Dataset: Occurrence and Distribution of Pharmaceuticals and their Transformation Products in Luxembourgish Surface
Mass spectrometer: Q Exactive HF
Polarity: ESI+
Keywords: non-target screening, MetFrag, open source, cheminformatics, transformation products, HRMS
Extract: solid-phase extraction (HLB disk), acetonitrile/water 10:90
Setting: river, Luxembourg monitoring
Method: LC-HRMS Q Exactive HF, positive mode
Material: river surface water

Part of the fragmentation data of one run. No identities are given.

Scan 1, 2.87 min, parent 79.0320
61.011 34
62.019 9
62.990 3
63.998 100

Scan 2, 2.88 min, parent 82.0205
62.014 1
64.010 21
64.986 1
65.018 4
65.994 33
66.997 26
80.058 1
82.021 100

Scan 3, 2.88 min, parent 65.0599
51.561 100

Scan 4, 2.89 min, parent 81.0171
63.007 22
64.014 5
64.986 2
65.994 61
81.017 100

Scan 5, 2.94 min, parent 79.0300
61.011 34
62.019 9
62.990 3
63.998 100

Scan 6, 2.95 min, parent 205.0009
61.011 16
116.966 6
130.982 40
144.998 62
159.013 3
162.954 5
172.953 3
176.970 13
190.985 100
205.001 18

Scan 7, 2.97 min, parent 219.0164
61.011 3
88.076 3
116.966 3
130.982 7
144.998 28
159.013 100
173.029 3
176.970 2
205.001 3
219.017 11

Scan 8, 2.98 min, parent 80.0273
53.039 1
62.010 8
62.014 22
62.990 1
63.018 2
63.022 5
63.998 36
64.997 23
65.001 29
80.025 100

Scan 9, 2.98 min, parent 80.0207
53.039 1
62.010 8
62.014 22
62.990 1
63.018 2
63.022 5
63.998 35
64.997 23
65.001 29
80.022 37
80.025 100

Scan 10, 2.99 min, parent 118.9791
56.942 5
72.937 5
79.054 4
90.948 9
91.054 100
102.948 3
104.964 14
108.959 3
117.070 2

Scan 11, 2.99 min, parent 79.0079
61.011 35
62.019 9
62.990 4
63.998 100

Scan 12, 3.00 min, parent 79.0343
61.011 34
62.019 8
62.990 4
63.998 100

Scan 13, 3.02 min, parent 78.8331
61.011 35
62.019 9
62.990 4
63.998 100

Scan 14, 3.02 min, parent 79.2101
61.011 33
62.019 8
62.990 4
63.998 100

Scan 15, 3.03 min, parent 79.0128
61.011 34
62.019 9
62.990 4
63.998 100

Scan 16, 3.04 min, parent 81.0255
63.007 36
64.014 9
64.986 4
65.994 100

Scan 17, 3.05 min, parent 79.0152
61.011 34
62.019 8
62.990 4
63.998 100

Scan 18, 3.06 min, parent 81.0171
63.007 21
64.014 5
64.986 2
65.994 60
81.017 100

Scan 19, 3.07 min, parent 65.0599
52.534 100

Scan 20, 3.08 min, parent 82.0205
62.014 1
64.010 20
64.986 1
65.018 4
65.994 32
66.997 26
80.058 1
82.021 100

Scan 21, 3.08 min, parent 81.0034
63.007 36
64.014 9
64.986 4
65.994 100

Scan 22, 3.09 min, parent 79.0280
61.011 33
62.019 8
62.990 3
63.998 100

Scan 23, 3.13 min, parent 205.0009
61.011 17
116.966 7
130.982 40
144.998 63
159.013 3
160.975 2
162.954 4
176.970 14
190.985 100
205.001 19

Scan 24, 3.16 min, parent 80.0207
53.039 1
62.010 8
62.014 22
62.990 1
63.018 2
63.022 5
63.998 36
64.997 25
65.001 30
80.022 38
80.025 100

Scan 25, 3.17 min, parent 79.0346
61.011 33
62.019 9
62.990 4
63.998 100

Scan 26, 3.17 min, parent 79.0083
61.011 34
62.019 8
62.990 4
63.998 100

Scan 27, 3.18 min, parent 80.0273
53.039 1
62.010 8
62.014 23
62.990 1
63.018 2
63.022 5
63.998 36
64.997 23
65.001 30
80.025 100

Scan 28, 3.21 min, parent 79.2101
61.011 34
62.019 9
62.990 4
63.998 100

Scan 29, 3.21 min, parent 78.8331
61.011 33
62.019 8
62.990 4
63.998 100

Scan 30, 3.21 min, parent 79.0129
61.011 33
62.019 8
62.990 4
63.998 100

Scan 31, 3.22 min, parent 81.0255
63.007 36
64.014 9
64.986 4
65.994 100

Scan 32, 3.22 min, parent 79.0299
61.011 33
62.019 8
62.990 4
63.998 100

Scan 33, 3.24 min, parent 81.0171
63.007 21
64.014 5
64.986 2
65.994 59
81.017 100

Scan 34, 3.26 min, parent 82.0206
62.014 1
63.007 1
64.010 21
64.986 1
65.018 5
65.994 31
66.997 27
80.058 1
82.021 100

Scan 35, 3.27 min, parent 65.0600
54.523 100
55.110 94

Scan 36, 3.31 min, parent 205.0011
61.011 14
116.966 7
130.982 41
144.998 60
147.092 2
159.013 4
162.954 4
176.970 13
190.985 100
205.001 18

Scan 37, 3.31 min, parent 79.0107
61.011 34
62.019 9
62.990 4
63.998 100

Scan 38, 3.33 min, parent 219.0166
61.011 3
116.966 2
130.982 7
144.998 29
159.013 100
173.029 3
176.970 2
205.001 2
219.017 11

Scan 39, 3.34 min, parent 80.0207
53.039 1
62.010 8
62.014 22
62.990 1
63.018 2
63.022 5
63.998 36
64.997 24
65.001 30
80.022 38
80.025 100

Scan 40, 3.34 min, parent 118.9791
56.943 5
72.937 4
79.054 2
90.948 8
91.054 100
102.948 3
104.964 13
108.959 2
117.070 3

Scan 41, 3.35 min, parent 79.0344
61.011 34
62.019 9
62.990 4
63.998 100

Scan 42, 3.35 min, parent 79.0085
61.011 34
62.019 9
62.990 4
63.998 100

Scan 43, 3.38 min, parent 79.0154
61.011 33
62.019 8
62.990 4
63.998 100

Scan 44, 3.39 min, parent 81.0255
63.007 35
64.014 9
64.986 4
65.994 100

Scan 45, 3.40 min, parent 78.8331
61.011 33
62.019 8
62.990 4
63.998 100

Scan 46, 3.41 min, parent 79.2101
61.011 34
62.019 9
62.990 4
63.998 100

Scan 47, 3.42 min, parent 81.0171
63.007 21
64.014 5
64.986 2
65.994 59
81.017 100

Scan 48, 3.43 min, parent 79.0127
61.011 33
62.019 8
62.990 4
63.998 100

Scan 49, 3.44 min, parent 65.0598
59.178 81
59.557 100
60.449 90
61.485 86

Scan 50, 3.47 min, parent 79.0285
61.011 34
62.019 8
62.990 4
63.998 100

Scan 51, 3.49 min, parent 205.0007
61.011 16
116.966 7
130.982 41
144.998 62
159.013 4
162.954 4
176.970 13
190.985 100
205.001 19
